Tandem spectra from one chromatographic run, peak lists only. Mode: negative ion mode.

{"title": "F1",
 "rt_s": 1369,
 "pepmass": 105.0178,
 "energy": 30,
 "m_z": [105.0178, 72.9916, 75.0074, 59.0125],
 "height": [100, 61, 16, 15]}

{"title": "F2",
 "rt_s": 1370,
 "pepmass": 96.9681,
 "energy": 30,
 "m_z": [78.9574, 79.9556],
 "height": [100, 7]}

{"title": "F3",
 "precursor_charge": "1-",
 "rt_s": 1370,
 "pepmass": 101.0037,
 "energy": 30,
 "m_z": [101.0036, 72.1961, 57.0329, 54.4589],
 "height": [100, 8, 7, 6]}

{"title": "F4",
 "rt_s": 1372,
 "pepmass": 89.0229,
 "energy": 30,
 "m_z": [89.0233, 60.9915, 59.0125, 64.7959, 63.5026, 72.6028, 68.2186, 58.2351],
 "height": [100, 12, 7, 5, 5, 5, 5, 4]}

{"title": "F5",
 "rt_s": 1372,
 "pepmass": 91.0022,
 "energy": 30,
 "m_z": [72.5272, 74.9323, 81.2126, 72.9916, 72.6304],
 "height": [100, 70, 64, 57, 54]}

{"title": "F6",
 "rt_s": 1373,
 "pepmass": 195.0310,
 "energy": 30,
 "m_z": [160.8403, 89.0034, 130.9907, 190.9990, 116.9981, 193.0153],
 "height": [100, 6, 5, 2, 2, 2]}

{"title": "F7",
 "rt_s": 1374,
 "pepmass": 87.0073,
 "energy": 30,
 "m_z": [87.0075, 70.3411],
 "height": [100, 26]}

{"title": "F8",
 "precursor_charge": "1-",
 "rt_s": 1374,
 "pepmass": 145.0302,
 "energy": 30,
 "m_z": [145.0302, 101.0036, 87.0244, 118.0251, 54.9023],
 "height": [100, 31, 25, 6, 6]}

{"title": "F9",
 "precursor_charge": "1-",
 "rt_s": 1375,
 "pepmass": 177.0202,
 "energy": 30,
 "m_z": [101.0035, 146.0256, 133.0307, 175.0038, 100.0077, 78.9573, 141.8673, 177.0191, 131.0147, 158.9247],
 "height": [100, 35, 20, 19, 14, 13, 10, 8, 7, 4]}

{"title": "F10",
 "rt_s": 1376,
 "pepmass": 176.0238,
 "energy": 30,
 "m_z": [101.0036, 146.0259, 146.9593, 100.0078, 145.0284, 133.0293, 78.9573, 72.9915, 131.0150, 174.0090],
 "height": [100, 72, 35, 29, 10, 9, 8, 7, 7, 5]}

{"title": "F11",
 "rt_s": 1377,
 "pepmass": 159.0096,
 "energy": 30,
 "m_z": [159.0102, 101.0036, 100.0077, 130.9828, 71.9686, 114.9874, 116.0034, 102.9868, 149.8502],
 "height": [100, 16, 6, 4, 2, 1, 1, 1, 1]}

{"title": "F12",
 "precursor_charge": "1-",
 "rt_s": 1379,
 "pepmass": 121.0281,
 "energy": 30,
 "m_z": [121.0281, 85.7865, 54.2787, 55.2707, 74.5151, 61.1277, 98.1768],
 "height": [100, 4, 4, 4, 4, 4, 3]}

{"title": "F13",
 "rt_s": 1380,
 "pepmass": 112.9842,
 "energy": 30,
 "m_z": [68.9942, 112.9848, 72.0839],
 "height": [100, 5, 2]}

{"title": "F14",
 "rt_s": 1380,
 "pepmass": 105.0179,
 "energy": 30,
 "m_z": [105.0178, 72.9916, 75.0073, 59.0125],
 "height": [100, 58, 17, 13]}

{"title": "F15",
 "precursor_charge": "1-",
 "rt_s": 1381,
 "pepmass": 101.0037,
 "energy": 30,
 "m_z": [101.0035, 71.6655, 52.5538],
 "height": [100, 15, 6]}

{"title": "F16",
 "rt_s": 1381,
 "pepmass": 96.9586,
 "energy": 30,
 "m_z": [96.9584, 78.9574, 79.9556],
 "height": [100, 38, 4]}

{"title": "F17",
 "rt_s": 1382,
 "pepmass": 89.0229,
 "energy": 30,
 "m_z": [89.0233, 59.0125, 60.9915, 72.9916, 81.0802],
 "height": [100, 11, 8, 8, 6]}

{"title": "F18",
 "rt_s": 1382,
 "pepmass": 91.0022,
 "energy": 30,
 "m_z": [72.5283, 74.5163, 83.3879, 70.7169],
 "height": [100, 91, 86, 84]}

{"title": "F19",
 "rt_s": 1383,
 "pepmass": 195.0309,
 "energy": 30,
 "m_z": [160.8403, 89.0033, 130.9909, 61.0087, 158.8449, 92.9275],
 "height": [100, 5, 3, 3, 2, 2]}

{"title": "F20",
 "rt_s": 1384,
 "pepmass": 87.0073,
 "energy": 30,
 "m_z": [87.0075],
 "height": [100]}

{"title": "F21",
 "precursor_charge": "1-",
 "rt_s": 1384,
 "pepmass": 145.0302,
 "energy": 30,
 "m_z": [145.0300, 87.0244, 101.0036, 71.2701, 86.2108, 50.4132, 117.5414],
 "height": [100, 31, 31, 12, 7, 6, 6]}

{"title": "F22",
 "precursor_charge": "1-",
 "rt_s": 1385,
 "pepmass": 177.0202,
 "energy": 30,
 "m_z": [101.0035, 146.0257, 175.0037, 133.0306, 100.0077, 78.9573, 177.0191, 141.8669, 131.0151, 158.9247],
 "height": [100, 36, 20, 18, 13, 11, 9, 9, 6, 5]}

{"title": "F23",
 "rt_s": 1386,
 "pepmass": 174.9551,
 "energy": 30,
 "m_z": [146.9594, 101.0036, 146.0260, 100.0078, 145.0287, 72.9918, 130.9426, 118.9648, 75.0074, 117.0353],
 "height": [100, 48, 32, 24, 19, 19, 9, 9, 8, 5]}

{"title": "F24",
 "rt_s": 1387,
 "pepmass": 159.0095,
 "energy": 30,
 "m_z": [159.0102, 101.0036, 100.0078, 130.9826, 115.0190, 102.9868, 71.9691, 131.0934, 137.1496, 139.0428],
 "height": [100, 18, 6, 5, 2, 1, 1, 1, 1, 1]}

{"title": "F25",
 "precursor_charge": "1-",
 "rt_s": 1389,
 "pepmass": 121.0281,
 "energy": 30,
 "m_z": [121.0281, 71.6966, 61.0422, 53.4263, 71.0248, 99.3968],
 "height": [100, 9, 4, 4, 4, 4]}

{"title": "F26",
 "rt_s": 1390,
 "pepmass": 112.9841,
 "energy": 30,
 "m_z": [68.9942, 112.9847, 72.0822],
 "height": [100, 7, 3]}

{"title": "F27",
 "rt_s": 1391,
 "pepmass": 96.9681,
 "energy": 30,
 "m_z": [78.9574, 79.9558],
 "height": [100, 9]}

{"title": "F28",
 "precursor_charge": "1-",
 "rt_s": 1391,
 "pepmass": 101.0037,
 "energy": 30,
 "m_z": [101.0035, 71.6644, 50.6192, 98.9509],
 "height": [100, 12, 8, 7]}

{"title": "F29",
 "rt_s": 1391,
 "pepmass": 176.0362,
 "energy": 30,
 "m_z": [101.0036, 146.0257, 100.0076, 146.9610, 176.0343, 133.0308, 78.9573, 174.0086, 145.0284, 131.0137],
 "height": [100, 63, 24, 14, 12, 11, 9, 7, 6, 6]}

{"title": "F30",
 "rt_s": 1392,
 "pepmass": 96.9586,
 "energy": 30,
 "m_z": [96.9584, 78.9574, 79.9556],
 "height": [100, 40, 5]}

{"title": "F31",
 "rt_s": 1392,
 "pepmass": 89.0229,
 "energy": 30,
 "m_z": [89.0232, 60.9915, 59.0125, 72.9916],
 "height": [100, 11, 9, 7]}

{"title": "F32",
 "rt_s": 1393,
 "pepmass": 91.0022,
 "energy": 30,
 "m_z": [72.9916, 69.6214, 73.7613],
 "height": [100, 86, 75]}

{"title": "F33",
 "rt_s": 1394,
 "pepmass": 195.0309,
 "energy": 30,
 "m_z": [160.8403, 89.0034, 130.9909, 116.9993],
 "height": [100, 3, 3, 2]}

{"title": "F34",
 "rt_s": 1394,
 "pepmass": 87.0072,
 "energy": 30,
 "m_z": [87.0075, 71.4502, 84.2790, 52.3032, 51.7352, 50.6472, 75.4555],
 "height": [100, 59, 28, 26, 26, 24, 24]}

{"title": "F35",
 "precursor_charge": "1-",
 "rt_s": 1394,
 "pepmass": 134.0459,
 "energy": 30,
 "m_z": [134.0465, 107.0350, 75.0074, 87.0075, 72.9922, 61.0069, 93.9236],
 "height": [100, 15, 14, 8, 7, 7, 7]}

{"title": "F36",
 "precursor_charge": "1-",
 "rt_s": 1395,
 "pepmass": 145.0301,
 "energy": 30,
 "m_z": [145.0299, 87.0244, 101.0036, 83.9913, 116.0319],
 "height": [100, 27, 22, 8, 7]}

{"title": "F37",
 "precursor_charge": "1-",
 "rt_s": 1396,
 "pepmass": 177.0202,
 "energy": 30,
 "m_z": [101.0036, 146.0259, 175.0037, 133.0294, 100.0077, 177.0195, 78.9574, 141.8678, 131.0148, 92.9938],
 "height": [100, 33, 20, 16, 11, 10, 9, 8, 6, 3]}

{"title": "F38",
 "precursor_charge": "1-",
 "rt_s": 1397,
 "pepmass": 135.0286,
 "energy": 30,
 "m_z": [75.0074, 80.0391, 77.9216],
 "height": [100, 95, 90]}

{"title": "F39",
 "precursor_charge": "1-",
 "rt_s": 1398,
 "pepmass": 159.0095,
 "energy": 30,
 "m_z": [159.0102, 101.0037, 100.0077, 130.9829, 75.0068, 71.9686, 97.0644, 114.9874, 141.8673, 80.0996],
 "height": [100, 19, 6, 4, 1, 1, 1, 1, 1, 1]}

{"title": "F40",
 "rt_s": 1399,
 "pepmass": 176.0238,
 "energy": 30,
 "m_z": [101.0036, 146.0258, 146.9592, 100.0078, 133.0293, 145.0284, 131.0151, 72.9919, 78.9574, 75.0074],
 "height": [100, 70, 35, 27, 11, 11, 8, 8, 7, 6]}

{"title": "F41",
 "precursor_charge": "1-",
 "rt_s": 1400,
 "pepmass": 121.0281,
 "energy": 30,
 "m_z": [121.0281, 71.6960, 53.8789, 94.0481],
 "height": [100, 7, 4, 4]}

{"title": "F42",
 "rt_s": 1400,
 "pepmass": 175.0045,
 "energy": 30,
 "m_z": [146.9594, 101.0036, 146.0258, 100.0077, 145.0286, 72.9917, 118.9647, 130.9426, 75.0074, 117.0353],
 "height": [100, 43, 39, 21, 19, 16, 8, 8, 7, 4]}

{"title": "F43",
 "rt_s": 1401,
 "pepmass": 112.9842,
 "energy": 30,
 "m_z": [68.9943, 112.9837],
 "height": [100, 6]}

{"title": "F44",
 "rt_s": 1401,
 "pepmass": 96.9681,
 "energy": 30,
 "m_z": [78.9574, 79.9557],
 "height": [100, 11]}

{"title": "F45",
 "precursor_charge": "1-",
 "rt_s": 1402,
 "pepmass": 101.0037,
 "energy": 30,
 "m_z": [101.0035, 71.6805, 85.6713, 53.7703, 88.7340],
 "height": [100, 14, 8, 7, 7]}

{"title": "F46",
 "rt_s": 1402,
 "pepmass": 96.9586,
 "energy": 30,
 "m_z": [96.9584, 78.9574, 79.9555, 71.6655],
 "height": [100, 44, 4, 2]}

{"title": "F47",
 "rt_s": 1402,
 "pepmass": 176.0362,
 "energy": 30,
 "m_z": [101.0035, 146.0257, 100.0076, 146.9609, 133.0307, 176.0361, 78.9574, 131.0151, 75.0074, 132.0338],
 "height": [100, 66, 28, 12, 9, 9, 8, 6, 6, 6]}

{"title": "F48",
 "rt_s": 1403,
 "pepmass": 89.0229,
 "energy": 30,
 "m_z": [89.0233, 60.9915, 59.0125, 72.9916],
 "height": [100, 12, 7, 5]}

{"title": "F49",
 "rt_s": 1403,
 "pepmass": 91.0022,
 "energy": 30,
 "m_z": [71.2307, 88.2382, 66.5854, 81.0947],
 "height": [100, 63, 45, 44]}

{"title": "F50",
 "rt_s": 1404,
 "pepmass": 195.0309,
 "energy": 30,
 "m_z": [160.8403, 130.9908, 89.0034, 61.0087, 158.8449, 190.9990],
 "height": [100, 4, 3, 3, 2, 2]}

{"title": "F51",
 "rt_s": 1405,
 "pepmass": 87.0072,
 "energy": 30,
 "m_z": [87.0076, 73.7949, 71.2884, 60.2280, 56.4121, 76.3493],
 "height": [100, 23, 19, 19, 18, 17]}

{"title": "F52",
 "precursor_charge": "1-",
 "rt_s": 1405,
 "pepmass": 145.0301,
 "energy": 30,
 "m_z": [145.0300, 87.0244, 101.0036, 118.1164, 116.9465, 117.1207],
 "height": [100, 28, 26, 9, 6, 6]}

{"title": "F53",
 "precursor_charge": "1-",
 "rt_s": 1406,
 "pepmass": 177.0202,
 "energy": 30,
 "m_z": [101.0036, 146.0257, 175.0040, 133.0293, 100.0079, 78.9574, 177.0199, 141.8673, 131.0149, 158.9247],
 "height": [100, 37, 18, 16, 11, 10, 9, 9, 7, 4]}

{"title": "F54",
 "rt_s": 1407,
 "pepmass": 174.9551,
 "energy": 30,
 "m_z": [146.9593, 101.0036, 146.0258, 100.0078, 145.0287, 72.9917, 118.9646, 130.9425, 75.0074, 117.0353],
 "height": [100, 43, 30, 24, 20, 17, 11, 10, 7, 3]}

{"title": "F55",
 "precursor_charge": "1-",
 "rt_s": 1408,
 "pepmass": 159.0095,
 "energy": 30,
 "m_z": [159.0102, 101.0036, 100.0078, 130.9823, 114.9874, 71.9691, 50.9384, 54.0677],
 "height": [100, 16, 6, 5, 2, 1, 1, 1]}

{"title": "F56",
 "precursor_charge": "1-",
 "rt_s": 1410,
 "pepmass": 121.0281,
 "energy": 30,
 "m_z": [121.0279, 60.0612, 98.9406, 99.8978, 87.1092],
 "height": [100, 5, 4, 4, 4]}

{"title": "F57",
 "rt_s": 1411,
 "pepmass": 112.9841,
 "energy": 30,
 "m_z": [68.9943, 112.9837],
 "height": [100, 4]}

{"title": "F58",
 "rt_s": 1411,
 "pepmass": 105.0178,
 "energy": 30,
 "m_z": [105.0178, 72.9916, 59.0125, 75.0074],
 "height": [100, 58, 16, 12]}

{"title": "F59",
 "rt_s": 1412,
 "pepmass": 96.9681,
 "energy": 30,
 "m_z": [78.9574, 79.9557],
 "height": [100, 9]}

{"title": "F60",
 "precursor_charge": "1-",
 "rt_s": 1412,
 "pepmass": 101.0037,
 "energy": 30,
 "m_z": [101.0034, 72.1920, 55.3784, 72.7044, 64.1946, 77.2584],
 "height": [100, 10, 8, 7, 7, 6]}

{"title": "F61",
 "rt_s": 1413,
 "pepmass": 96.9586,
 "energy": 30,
 "m_z": [96.9584, 78.9574, 79.9557],
 "height": [100, 41, 5]}

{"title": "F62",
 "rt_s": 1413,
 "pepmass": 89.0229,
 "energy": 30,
 "m_z": [89.0233, 60.9915, 71.6655, 53.2313, 59.5885, 68.6428],
 "height": [100, 12, 11, 5, 5, 5]}

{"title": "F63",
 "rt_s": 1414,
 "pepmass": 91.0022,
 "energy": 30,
 "m_z": [72.9916, 72.5248, 63.7404, 50.3697, 70.3276],
 "height": [100, 49, 44, 42, 39]}

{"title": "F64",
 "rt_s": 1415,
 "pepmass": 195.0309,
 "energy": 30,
 "m_z": [160.8403, 89.0034, 130.9909, 158.8468, 75.0074, 61.0087, 162.8380],
 "height": [100, 4, 3, 2, 2, 2, 2]}

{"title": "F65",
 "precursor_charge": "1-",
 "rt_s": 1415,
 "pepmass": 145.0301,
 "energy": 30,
 "m_z": [145.0299, 87.0244, 101.0036, 51.2453, 72.6880, 84.6915, 54.8256, 117.1712, 58.6401],
 "height": [100, 26, 19, 7, 7, 7, 7, 6, 6]}

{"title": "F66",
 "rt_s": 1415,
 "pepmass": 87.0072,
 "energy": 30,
 "m_z": [87.0075, 71.4496, 53.1515, 58.7818],
 "height": [100, 75, 31, 31]}

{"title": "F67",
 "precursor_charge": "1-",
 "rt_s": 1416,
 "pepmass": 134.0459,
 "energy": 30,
 "m_z": [134.0467, 107.0350, 75.0074, 90.2630, 121.5679, 73.3931, 112.4174, 55.0880, 54.6554],
 "height": [100, 20, 18, 8, 8, 8, 8, 8, 7]}

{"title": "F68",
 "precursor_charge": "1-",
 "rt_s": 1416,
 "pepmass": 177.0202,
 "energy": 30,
 "m_z": [101.0035, 146.0257, 175.0038, 133.0293, 100.0077, 177.0190, 78.9574, 141.8674, 131.0152, 158.9247],
 "height": [100, 31, 18, 14, 11, 9, 9, 7, 7, 4]}

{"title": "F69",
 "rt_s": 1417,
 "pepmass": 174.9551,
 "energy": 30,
 "m_z": [146.9594, 101.0037, 146.0258, 100.0078, 145.0286, 72.9916, 118.9647, 130.9427, 75.0074, 117.0353],
 "height": [100, 40, 25, 20, 16, 11, 10, 10, 6, 4]}

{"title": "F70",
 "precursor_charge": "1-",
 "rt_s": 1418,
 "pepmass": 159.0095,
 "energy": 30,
 "m_z": [159.0102, 101.0036, 100.0077, 130.9826, 102.9868, 116.0022, 71.9674, 131.9834, 141.8673, 125.9737],
 "height": [100, 18, 5, 5, 2, 2, 2, 1, 1, 1]}

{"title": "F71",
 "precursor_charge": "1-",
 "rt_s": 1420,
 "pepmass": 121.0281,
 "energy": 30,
 "m_z": [121.0282, 71.6943, 84.4282, 116.8614, 104.4496, 112.9006, 71.2912, 56.8531],
 "height": [100, 7, 4, 4, 4, 4, 4, 4]}

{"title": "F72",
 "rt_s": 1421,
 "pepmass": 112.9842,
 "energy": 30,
 "m_z": [68.9942, 112.9848],
 "height": [100, 5]}

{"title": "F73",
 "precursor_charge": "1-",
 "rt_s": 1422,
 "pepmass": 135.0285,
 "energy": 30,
 "m_z": [75.0074],
 "height": [100]}

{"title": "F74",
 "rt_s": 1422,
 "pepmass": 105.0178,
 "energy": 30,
 "m_z": [105.0179, 72.9916, 75.0074, 59.0124, 84.9404],
 "height": [100, 49, 18, 15, 3]}

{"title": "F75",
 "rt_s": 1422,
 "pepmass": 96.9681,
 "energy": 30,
 "m_z": [78.9574, 79.9556, 92.9547],
 "height": [100, 12, 2]}

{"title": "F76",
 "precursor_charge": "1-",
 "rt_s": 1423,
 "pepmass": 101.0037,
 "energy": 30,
 "m_z": [101.0035, 72.1926, 54.4247, 50.9594],
 "height": [100, 10, 8, 7]}

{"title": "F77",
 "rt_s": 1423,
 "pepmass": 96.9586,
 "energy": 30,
 "m_z": [96.9584, 78.9574, 79.9556],
 "height": [100, 39, 5]}

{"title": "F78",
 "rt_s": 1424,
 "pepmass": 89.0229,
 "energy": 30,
 "m_z": [89.0232, 71.6805, 60.9915, 61.9367],
 "height": [100, 13, 11, 5]}

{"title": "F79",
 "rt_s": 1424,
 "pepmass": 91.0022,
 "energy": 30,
 "m_z": [71.6638, 72.9916, 50.5418, 77.0919, 54.0722, 73.2009, 73.3770],
 "height": [100, 68, 49, 48, 48, 43, 42]}

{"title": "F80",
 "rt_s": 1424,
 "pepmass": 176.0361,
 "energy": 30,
 "m_z": [101.0035, 146.0257, 100.0075, 133.0308, 146.9610, 176.0361, 78.9572, 131.0153, 72.9915, 174.0090],
 "height": [100, 65, 29, 13, 12, 11, 8, 7, 7, 6]}

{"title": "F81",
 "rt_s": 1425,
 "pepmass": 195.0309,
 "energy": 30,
 "m_z": [160.8403, 130.9910, 89.0034, 61.0087, 158.8449, 75.0074, 193.0153],
 "height": [100, 4, 4, 3, 2, 2, 2]}

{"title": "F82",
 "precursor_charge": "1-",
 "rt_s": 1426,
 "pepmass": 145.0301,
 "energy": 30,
 "m_z": [145.0301, 87.0244, 101.0036, 117.0594, 108.0664, 99.1107],
 "height": [100, 21, 16, 6, 6, 5]}

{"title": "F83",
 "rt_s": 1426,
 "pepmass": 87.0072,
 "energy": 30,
 "m_z": [87.0075, 56.4849, 72.9538, 54.0963],
 "height": [100, 46, 45, 39]}

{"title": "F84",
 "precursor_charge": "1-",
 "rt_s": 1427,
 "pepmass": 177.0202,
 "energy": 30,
 "m_z": [101.0035, 146.0258, 175.0037, 133.0306, 100.0078, 177.0194, 78.9575, 141.8671, 131.0134, 158.9247],
 "height": [100, 35, 18, 17, 13, 9, 8, 8, 7, 3]}

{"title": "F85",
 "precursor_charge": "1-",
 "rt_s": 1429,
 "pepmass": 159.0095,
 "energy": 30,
 "m_z": [159.0102, 101.0036, 100.0069, 130.9823, 115.0190, 116.0022, 97.0644, 71.9663, 102.9878, 130.1180],
 "height": [100, 20, 6, 5, 2, 2, 2, 2, 2, 1]}

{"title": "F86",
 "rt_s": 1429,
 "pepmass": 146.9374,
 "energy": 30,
 "m_z": [101.0036, 93.8106, 68.4673, 61.9746, 62.2206, 72.9573, 65.7290, 56.1717],
 "height": [100, 86, 85, 81, 79, 76, 73, 69]}

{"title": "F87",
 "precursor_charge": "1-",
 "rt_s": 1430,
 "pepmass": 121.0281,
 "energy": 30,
 "m_z": [121.0280, 71.6960, 70.0176, 78.5471, 50.9005],
 "height": [100, 7, 4, 4, 4]}

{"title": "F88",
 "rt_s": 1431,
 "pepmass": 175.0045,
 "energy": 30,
 "m_z": [146.9593, 101.0036, 146.0259, 100.0077, 145.0285, 72.9917, 118.9648, 130.9428, 75.0074, 117.0353],
 "height": [100, 43, 38, 25, 16, 16, 11, 10, 6, 4]}

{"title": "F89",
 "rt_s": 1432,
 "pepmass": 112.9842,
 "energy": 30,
 "m_z": [68.9943, 112.9848, 71.8748],
 "height": [100, 4, 2]}

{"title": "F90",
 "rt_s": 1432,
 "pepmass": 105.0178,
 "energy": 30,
 "m_z": [105.0177, 72.9916, 59.0124, 75.0074, 72.0776],
 "height": [100, 53, 16, 12, 4]}

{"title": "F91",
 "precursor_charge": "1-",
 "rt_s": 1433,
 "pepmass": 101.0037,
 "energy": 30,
 "m_z": [101.0037, 72.3208, 97.5542, 56.0569, 94.8762],
 "height": [100, 11, 7, 6, 6]}

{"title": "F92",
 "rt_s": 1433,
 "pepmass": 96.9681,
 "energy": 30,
 "m_z": [78.9574, 79.9556, 72.9550],
 "height": [100, 10, 2]}

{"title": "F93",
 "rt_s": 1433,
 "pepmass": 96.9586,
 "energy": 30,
 "m_z": [96.9584, 78.9574, 79.9556],
 "height": [100, 44, 4]}

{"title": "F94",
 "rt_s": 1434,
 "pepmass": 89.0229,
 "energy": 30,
 "m_z": [89.0232, 60.9915, 59.0125, 72.6022, 54.2003, 51.4257, 86.6873, 84.2783],
 "height": [100, 12, 8, 6, 5, 5, 5, 5]}

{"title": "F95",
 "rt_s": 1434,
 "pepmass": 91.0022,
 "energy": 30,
 "m_z": [71.6799, 72.9916, 77.6626],
 "height": [100, 69, 62]}

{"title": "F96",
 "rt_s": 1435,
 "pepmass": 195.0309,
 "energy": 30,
 "m_z": [160.8403, 130.9909, 89.0033, 116.9993, 92.9275],
 "height": [100, 5, 4, 2, 2]}

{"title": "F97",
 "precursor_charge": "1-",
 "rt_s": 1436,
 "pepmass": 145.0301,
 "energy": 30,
 "m_z": [145.0301, 101.0036, 87.0244, 135.8353],
 "height": [100, 24, 20, 7]}

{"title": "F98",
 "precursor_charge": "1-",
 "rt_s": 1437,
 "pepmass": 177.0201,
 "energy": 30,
 "m_z": [101.0036, 146.0259, 175.0035, 133.0295, 100.0078, 177.0195, 78.9573, 131.0147, 141.8669, 174.0069],
 "height": [100, 32, 17, 14, 13, 10, 9, 9, 8, 3]}

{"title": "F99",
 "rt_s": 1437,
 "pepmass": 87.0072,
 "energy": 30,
 "m_z": [87.0075, 59.0731],
 "height": [100, 27]}

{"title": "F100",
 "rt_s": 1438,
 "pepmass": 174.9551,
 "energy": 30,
 "m_z": [146.9594, 101.0037, 146.0259, 100.0069, 145.0285, 72.9917, 130.9427, 75.0074, 118.9647, 117.0353],
 "height": [100, 43, 30, 18, 17, 15, 8, 7, 7, 4]}

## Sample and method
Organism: Homo sapiens
Acquired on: Agilent 6545 QTOF
Sample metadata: extract: 80% methanol; strain: MDA-MB-231; genotype: control (empty vector); material: breast cancer cells; chromatography: Reversed phase; Agilent InfityLab Poroshell 120 SB-C18 (100 x 2.1mm, 2.7um)
Data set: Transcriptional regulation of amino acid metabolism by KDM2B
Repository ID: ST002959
